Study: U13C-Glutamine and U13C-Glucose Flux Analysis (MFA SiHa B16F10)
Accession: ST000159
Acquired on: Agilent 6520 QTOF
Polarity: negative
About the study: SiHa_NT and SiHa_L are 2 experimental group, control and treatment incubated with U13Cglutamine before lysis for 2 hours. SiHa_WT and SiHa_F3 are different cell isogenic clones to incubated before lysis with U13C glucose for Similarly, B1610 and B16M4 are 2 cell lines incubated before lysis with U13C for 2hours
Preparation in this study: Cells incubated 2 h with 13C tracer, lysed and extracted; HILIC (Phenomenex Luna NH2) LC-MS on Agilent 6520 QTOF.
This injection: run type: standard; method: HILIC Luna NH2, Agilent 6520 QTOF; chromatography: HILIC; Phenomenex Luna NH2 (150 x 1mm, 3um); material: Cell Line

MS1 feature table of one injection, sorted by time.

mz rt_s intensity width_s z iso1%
261.057 9 1.4e3 8 - -
195.040 11 9.7e2 12 - -
465.156 13 1.5e3 5 - -
345.095 20 1.1e3 9 - -
330.992 21 1.2e3 34 - -
276.098 21 9.6e2 26 - -
377.186 22 9.7e2 62 - -
248.046 24 9.5e2 18 - -
312.986 27 1.3e3 13 - -
156.948 28 1.4e3 14 - -
156.946 30 1.6e3 46 - -
367.245 31 1.4e3 19 - -
409.233 31 1.3e3 19 - -
474.841 31 1.1e3 23 - -
345.009 31 1.0e3 8 - -
448.988 34 1.1e3 98 - -
196.997 35 1.1e3 11 - -
263.103 37 1.1e3 61 - -
116.929 37 9.7e2 14 - -
353.140 38 1.3e3 28 - -
176.898 39 1.5e3 19 - -
248.048 41 1.0e3 11 - -
361.185 43 1.0e3 25 - -
997.020 45 1.9e3 9 - -
225.082 45 1.4e3 19 - -
297.030 45 1.3e3 42 - -
210.932 46 1.4e3 35 - -
440.871 47 9.9e2 65 - -
262.072 48 1.2e3 23 - -
272.103 49 2.1e3 66 - -
196.993 49 1.2e3 21 - -
349.080 49 1.1e3 36 - -
195.035 50 1.2e3 35 - -
157.124 51 1.6e3 58 - -
277.121 51 1.5e3 27 - -
312.985 51 1.4e3 15 - -
330.997 55 1.0e3 10 - -
407.165 55 9.6e2 9 - -
156.945 62 1.4e3 6 - -
205.054 62 1.1e3 22 - -
